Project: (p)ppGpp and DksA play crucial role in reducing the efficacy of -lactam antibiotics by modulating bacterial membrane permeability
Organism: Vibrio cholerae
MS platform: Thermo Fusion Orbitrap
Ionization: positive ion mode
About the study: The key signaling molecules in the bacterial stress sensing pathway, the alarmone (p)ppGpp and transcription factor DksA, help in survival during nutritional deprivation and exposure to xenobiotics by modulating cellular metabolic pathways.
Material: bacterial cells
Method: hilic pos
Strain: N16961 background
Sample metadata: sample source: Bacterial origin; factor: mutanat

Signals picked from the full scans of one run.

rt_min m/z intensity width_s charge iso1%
2.40 419.5522 4.4e4 38 - -
2.40 234.0408 4.1e4 36 - -
2.40 564.5221 3.9e4 51 - -
2.40 417.5552 3.1e4 42 - -
2.40 367.5476 3.0e4 35 - -
2.40 982.0769 3.0e4 28 1 65
2.40 724.5297 3.0e4 52 - -
2.40 869.0807 2.6e4 35 - -
2.40 194.0700 2.4e4 40 - -
2.40 873.5745 2.3e4 36 - -
2.40 90.0608 2.0e4 40 - -
2.40 312.5472 2.0e4 40 - -
2.40 421.5494 1.9e4 40 - -
2.40 416.5567 1.7e4 38 - -
2.40 711.5685 1.6e4 38 - -
2.40 555.5544 1.5e4 28 1 56
2.40 601.0693 1.5e4 44 1 49
2.40 714.0296 1.5e4 54 - -
2.40 368.5461 1.4e4 37 - -
2.40 527.5562 1.2e4 33 - -
2.40 716.5619 1.1e4 38 1 54
2.40 710.5706 1.0e4 26 - -
2.40 606.5612 9.6e3 26 - -
2.40 926.0785 9.6e3 17 - -
2.40 429.0186 9.2e3 45 - -
2.40 348.5151 8.8e3 52 - -
2.40 718.1533 8.8e3 12 - -
2.40 708.0346 8.5e3 24 - -
2.40 376.0152 8.2e3 35 - -
2.40 686.5649 7.9e3 26 - -
2.40 706.0579 7.7e3 29 - -
2.40 657.0675 7.2e3 30 - -
2.40 560.0482 7.0e3 17 - -
2.40 720.1729 6.9e3 40 - -
2.40 346.0386 6.8e3 38 - -
2.40 979.5811 6.6e3 15 1 93
2.40 710.0108 6.4e3 24 - -
2.40 879.5663 6.2e3 10 - -
2.40 369.5448 5.3e3 17 - -
2.43 472.5555 6.0e4 38 - -
